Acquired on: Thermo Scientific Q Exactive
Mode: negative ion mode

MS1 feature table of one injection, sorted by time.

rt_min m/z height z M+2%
12.39 113.024 2.2e5 - -
12.39 156.066 1.4e5 - -
12.39 222.054 9.6e4 - -
12.39 92.044 8.4e4 - -
12.39 273.103 8.0e4 - -
12.41 72.993 4.1e5 - -
12.41 125.052 3.7e5 - -
12.41 316.171 3.6e5 - -
12.41 370.931 2.7e5 - -
12.41 88.039 2.7e5 - -
12.41 86.051 2.4e5 - -
12.41 222.943 2.3e5 - -
12.41 278.118 2.2e5 - -
12.41 99.027 2.0e5 - -
12.41 71.013 1.9e5 - -
12.41 222.057 1.8e5 - -
12.41 242.087 1.5e5 - -
12.41 116.034 1.5e5 - -
12.41 136.024 1.4e5 - -
12.41 214.072 1.2e5 - -
12.41 116.025 1.0e5 - -
12.41 380.150 9.8e4 - -
12.41 279.058 9.1e4 - -
12.41 168.070 9.0e4 - -
12.41 343.074 8.6e4 - -
12.44 104.062 3.7e5 - -
12.44 89.015 3.1e5 - -
12.44 365.139 2.5e5 - -
12.44 564.233 1.9e5 - -
12.44 138.056 1.1e5 - -
12.44 138.067 9.6e4 - -
12.44 353.149 9.0e4 - -
12.44 121.041 8.3e4 - -
12.44 308.128 8.1e4 - -
12.46 117.033 4.5e5 - -
12.46 239.077 4.3e5 1 -
12.46 371.385 2.5e5 - -
12.46 261.092 2.1e5 - -
12.46 365.146 2.0e5 - -
12.46 430.177 2.0e5 - -
12.46 130.041 1.9e5 - -
12.46 228.082 1.8e5 - -
12.46 159.077 1.8e5 - -
12.46 152.055 1.8e5 - -
12.46 275.108 1.4e5 - -
12.46 307.113 1.3e5 - -
12.46 143.035 1.3e5 - -
12.46 134.036 1.0e5 - -
12.46 230.078 1.0e5 - -
12.46 103.031 9.9e4 - -
12.46 368.149 9.8e4 - -
12.46 261.083 8.1e4 - -
12.46 174.104 4.3e4 - -
12.48 186.077 3.8e5 - -
12.48 119.035 2.1e5 - -
12.48 232.076 2.0e5 - -
12.48 116.034 1.9e5 - -
12.48 219.009 1.5e5 - -
12.48 161.045 1.4e5 - -
12.48 93.038 1.2e5 - -
12.48 373.125 1.2e5 - -
12.48 147.048 1.1e5 - -
12.48 270.092 9.8e4 - -
12.48 111.020 9.5e4 - -
12.48 343.065 8.8e4 - -
12.48 433.160 7.3e4 - -
12.48 145.070 6.6e4 - -
12.51 369.153 3.4e5 - -
12.51 281.107 3.2e5 1 -
12.51 121.032 2.6e5 - -
12.51 564.224 2.1e5 - -
12.51 107.042 1.8e5 - -
12.51 327.088 1.8e5 - -
12.51 165.059 1.7e5 - -
12.51 201.071 1.7e5 - -
12.51 229.066 1.7e5 - -
12.51 413.115 1.6e5 - -
12.51 76.028 1.6e5 - -
12.51 378.909 1.1e5 - -
12.51 243.972 9.9e4 - -
12.51 563.229 8.0e4 - -
12.51 185.236 6.4e4 - -
12.51 345.161 4.2e4 - -
12.53 267.079 3.9e5 - -
12.53 118.082 3.8e5 - -
12.53 123.092 3.6e5 - -
12.53 212.068 3.4e5 - -
12.53 166.997 3.3e5 - -
12.53 167.135 3.0e5 - -
12.53 105.072 3.0e5 - -
12.53 148.997 2.2e5 - -
12.53 149.113 1.9e5 - -
12.53 184.153 1.8e5 - -
12.53 243.082 1.8e5 - -
12.53 211.072 1.5e5 - -
12.53 317.117 1.4e5 - -
12.53 379.382 9.1e4 - -
12.53 116.111 7.9e4 - -
12.53 326.097 7.7e4 - -
12.53 91.003 7.5e4 - -
12.53 154.124 7.0e4 - -
12.53 163.040 6.8e4 - -
12.53 251.097 6.7e4 - -
12.53 331.182 6.6e4 - -
12.53 144.066 6.3e4 - -
12.53 316.121 4.6e4 - -
12.55 77.015 3.6e5 - -
12.55 152.046 2.0e5 - -
12.55 205.051 1.2e5 - -
12.55 134.047 1.2e5 - -
12.55 402.161 1.0e5 - -
12.55 480.262 9.0e4 - -
12.55 226.083 8.5e4 - -
12.58 183.060 3.1e5 - -
12.58 377.139 1.5e5 - -
12.58 199.055 9.2e4 - -
12.58 256.236 8.5e4 - -
12.58 116.035 5.9e4 - -
12.58 126.019 4.7e4 - -
12.58 106.014 4.3e4 - -
12.58 209.076 4.3e4 - -
12.58 215.015 4.2e4 - -
12.60 137.027 1.1e5 - -
12.60 379.380 9.9e4 - -
12.60 400.155 6.2e4 - -
12.60 380.153 5.5e4 - -
12.60 137.035 5.0e4 - -
12.60 122.024 4.8e4 - -
12.60 182.057 4.5e4 - -
12.60 249.076 4.1e4 - -
12.62 143.023 3.6e5 - -
12.62 381.149 3.0e5 - -
12.62 262.123 1.4e5 - -
12.62 322.144 1.1e5 - -
12.62 298.099 1.1e5 - -
12.62 168.041 1.1e5 - -
12.62 165.050 7.9e4 - -
12.62 166.026 6.3e4 - -
12.62 114.056 6.1e4 - -
12.62 136.040 5.7e4 - -
12.62 144.045 5.7e4 - -
12.62 265.075 5.4e4 - -
12.62 96.009 4.9e4 - -
12.65 220.949 2.9e5 - -
12.65 135.045 2.3e5 - -
12.65 197.040 2.0e5 - -
12.65 158.939 9.6e4 - -
12.65 219.010 9.3e4 - -
12.65 378.912 8.7e4 - -
12.65 86.025 8.7e4 - -
12.65 305.023 7.6e4 - -
12.65 196.073 7.1e4 - -
12.65 116.035 5.0e4 - -
12.67 244.113 4.5e5 - -
12.67 393.141 1.7e5 - -
12.67 132.868 1.2e5 - -
12.67 289.050 1.0e5 - -
12.67 108.029 9.8e4 - -
12.67 207.058 7.9e4 - -
12.67 74.015 7.4e4 - -
12.67 475.133 7.2e4 - -
12.67 331.097 5.8e4 - -
12.67 246.065 4.5e4 - -
12.67 284.267 4.4e4 - -
12.67 325.118 4.1e4 - -
12.67 120.987 4.1e4 - -
12.69 248.973 7.4e4 - -
12.69 158.033 5.3e4 - -
12.69 229.009 5.2e4 - -
12.72 285.001 1.2e5 - -
12.72 377.130 8.5e4 - -
12.72 134.865 7.7e4 - -
12.72 346.116 6.8e4 - -
12.72 392.141 6.6e4 - -
12.72 247.949 5.7e4 - -
12.72 130.134 5.5e4 - -
12.74 245.043 3.9e5 - -
12.74 186.103 2.5e5 1 -
12.74 116.972 2.0e5 - -
12.74 141.070 7.6e4 - -
12.74 223.138 6.4e4 - -
12.74 219.175 5.0e4 - -
12.74 157.050 4.8e4 - -
12.76 233.154 6.0e4 - -
12.76 236.045 6.0e4 - -
12.79 234.048 1.9e5 - -
12.79 147.039 5.8e4 - -
12.79 118.969 5.6e4 - -
12.79 173.082 5.4e4 - -
12.81 219.037 1.1e5 - -
12.84 102.056 1.2e5 - -
12.84 246.056 1.1e5 - -
12.84 233.053 4.2e4 - -
12.86 261.067 3.2e5 - -
12.86 135.971 1.7e5 - -
12.91 112.985 1.1e5 - -
12.91 119.947 8.5e4 - -
12.93 116.111 5.9e4 - -
12.98 184.996 5.1e4 - -
13.03 78.919 4.3e4 - -
13.03 130.041 4.1e4 - -
13.06 80.917 5.0e4 - -
13.08 381.107 5.6e4 - -
13.10 359.125 2.9e5 - -
13.10 197.054 1.2e5 - -
13.10 97.041 1.0e5 - -
13.10 301.135 8.6e4 - -
13.10 200.029 7.9e4 - -
13.15 105.989 4.5e5 - -
13.15 154.947 2.3e5 - -
13.15 232.979 9.0e4 - -
13.18 145.014 2.7e5 1 -
13.20 140.963 1.0e5 - -
13.20 159.066 4.8e4 - -
13.20 270.942 4.7e4 - -
13.23 181.009 1.6e5 - -
13.23 357.109 1.6e5 1 -
13.25 115.004 2.6e5 - -
13.25 90.971 7.8e4 - -
13.25 286.974 4.1e4 - -
13.28 234.976 1.4e5 - -
13.28 204.970 1.3e5 - -
13.28 283.028 1.3e5 1 11
13.28 246.981 1.3e5 - -
13.28 313.931 1.1e5 - -
13.28 143.021 6.8e4 - -
13.28 173.957 5.0e4 - -
13.28 127.001 4.7e4 - -
13.28 162.960 4.2e4 - -
13.30 99.006 3.2e5 - -
13.30 223.020 2.0e5 - -
13.30 143.991 1.8e5 - -
13.30 132.982 1.8e5 - -
13.30 218.006 1.6e5 - -
13.30 299.006 1.5e5 - -
13.30 256.995 1.3e5 - -
13.30 141.070 1.0e5 - -
13.30 381.009 6.7e4 - -
13.30 365.031 5.1e4 - -
13.30 338.998 4.9e4 - -
13.30 236.992 4.6e4 - -
13.30 263.012 4.4e4 - -
13.33 188.905 6.1e4 - -
13.33 236.971 5.4e4 - -
13.38 208.934 1.4e5 - -
13.38 141.071 9.6e4 - -
13.38 298.022 4.5e4 - -
13.38 186.052 4.4e4 - -
13.38 314.946 4.2e4 - -
13.40 118.091 2.8e5 - -
13.40 145.050 2.8e5 - -
13.40 358.043 5.6e4 - -
13.40 342.065 5.4e4 - -
13.42 118.010 4.3e5 - -
13.42 88.040 2.0e5 - -
13.42 282.057 1.1e5 - -
13.42 222.036 1.0e5 - -
13.42 174.008 7.8e4 - -
13.42 117.056 6.7e4 - -
13.42 202.033 6.2e4 - -
13.42 303.055 5.6e4 - -
13.42 417.080 5.4e4 - -
13.42 401.102 4.6e4 - -
13.45 201.071 1.9e5 - -
13.45 276.040 1.8e5 - -
13.45 281.073 1.4e5 - -
13.45 341.094 1.4e5 - -
13.45 398.123 1.1e5 - -
13.45 202.029 1.1e5 - -
13.45 335.077 9.7e4 - -
13.45 140.964 9.0e4 - -
13.45 145.062 7.3e4 - -
13.45 293.028 5.9e4 - -
13.45 422.113 5.8e4 - -
13.45 220.996 5.5e4 - -
13.45 122.024 4.5e4 - -
13.45 275.065 4.5e4 - -
13.45 460.140 4.4e4 - -
13.45 170.082 4.1e4 - -
13.47 176.009 1.9e5 - -
13.47 400.131 1.8e5 1 -
13.47 260.062 9.7e4 - -
13.47 302.119 6.7e4 - -
13.47 178.006 6.2e4 - -
13.47 188.056 6.0e4 - -
13.47 286.042 5.9e4 - -
13.47 476.117 4.9e4 - -
13.47 293.020 4.3e4 - -
13.47 535.154 4.1e4 - -
13.50 303.131 2.1e5 - -
13.50 216.019 1.2e5 - -
13.50 275.056 9.6e4 - -
13.50 171.066 8.7e4 - -
13.50 316.052 8.6e4 - -
13.50 317.129 8.2e4 - -
13.50 394.114 7.1e4 - -
13.50 233.991 5.2e4 - -
13.50 103.957 4.8e4 - -
13.50 287.104 4.4e4 - -
13.52 162.068 1.9e5 - -
13.52 385.131 1.8e5 - -
13.52 350.122 1.7e5 - -
13.52 147.946 1.6e5 - -
13.52 246.041 1.3e5 - -
13.52 294.013 1.3e5 - -
13.52 237.109 1.1e5 - -
13.52 99.009 8.1e4 - -
13.52 349.119 7.6e4 - -
13.52 212.834 5.4e4 - -
13.52 171.020 4.1e4 - -
13.52 100.040 4.1e4 - -
13.54 127.897 3.2e5 - -
13.54 249.016 2.1e5 - -
13.54 285.120 1.7e5 - -
13.54 338.004 1.4e5 - -
13.54 293.016 1.2e5 - -
13.54 149.944 7.9e4 - -
13.57 305.079 3.1e5 1 -
13.57 215.837 1.9e5 - -
13.57 119.048 1.7e5 - -
13.57 304.052 1.5e5 - -
13.57 376.110 1.2e5 - -
13.57 319.099 1.0e5 - -
13.57 221.030 8.2e4 - -
13.57 441.193 7.0e4 - -
13.57 446.119 6.9e4 - -
13.57 427.164 6.5e4 - -
13.57 369.993 5.9e4 - -
13.57 161.045 5.1e4 - -
13.57 214.833 4.9e4 - -
13.57 283.097 4.5e4 - -
13.57 335.062 4.4e4 - -
13.57 425.123 4.3e4 - -
13.59 77.015 2.7e5 - -
13.59 217.836 1.0e5 - -
13.59 141.070 7.4e4 - -
13.61 232.924 5.1e4 - -
13.64 160.025 2.0e5 - -
13.64 182.009 1.3e5 - -
13.64 158.043 1.2e5 - -
13.64 94.030 1.0e5 - -
13.64 250.981 1.0e5 - -
13.64 146.908 8.4e4 - -
13.64 332.111 7.4e4 - -
13.64 256.086 6.7e4 - -
13.64 327.061 4.2e4 - -
13.66 74.004 1.5e5 - -
13.66 247.990 1.1e5 - -
13.66 159.023 9.9e4 - -
13.66 214.039 8.6e4 - -
13.66 116.035 6.4e4 - -
13.66 147.030 6.3e4 - -
13.66 74.988 5.1e4 - -
13.66 135.030 4.1e4 - -
13.69 195.088 3.5e5 - -
13.69 210.931 5.4e4 - -
13.71 196.994 2.5e5 - -
13.71 286.102 2.3e5 - -
13.71 334.177 1.9e5 1 -
13.71 75.028 1.8e5 - -
13.71 230.039 1.8e5 - -
13.71 111.020 9.5e4 - -
13.71 193.035 6.0e4 - -
13.71 199.055 6.0e4 - -
13.73 118.092 4.1e5 - -
13.73 227.065 1.4e5 - -
13.73 472.207 8.1e4 - -
13.73 309.068 7.8e4 - -
13.73 356.171 7.6e4 - -
13.73 156.028 7.2e4 - -
13.73 319.027 6.8e4 - -
13.73 167.043 5.3e4 - -
13.73 331.145 5.2e4 - -
13.73 271.105 4.9e4 - -
13.76 102.056 3.2e5 - -
13.76 127.051 2.3e5 - -
13.76 242.098 2.2e5 - -
13.76 85.999 1.3e5 - -
13.76 168.028 1.2e5 - -
13.76 74.045 9.4e4 - -
13.76 287.086 7.5e4 - -
13.76 231.023 5.5e4 - -
13.78 305.093 5.5e4 - -
13.78 173.056 5.2e4 - -
13.83 462.114 1.7e5 - -
13.83 272.086 7.9e4 - -
13.83 122.024 7.4e4 - -
13.83 279.000 7.2e4 - -
13.83 197.567 7.2e4 - -
13.83 389.126 6.6e4 - -
13.83 355.978 5.0e4 - -
13.85 245.075 4.1e5 1 -
13.85 100.933 2.4e5 - -
13.85 112.937 8.3e4 - -
13.85 156.998 6.8e4 - -
13.85 356.977 6.1e4 - -
13.85 105.032 5.0e4 - -
13.88 290.119 3.4e5 - -
13.88 316.116 3.2e5 - -
13.88 320.047 3.1e5 - -
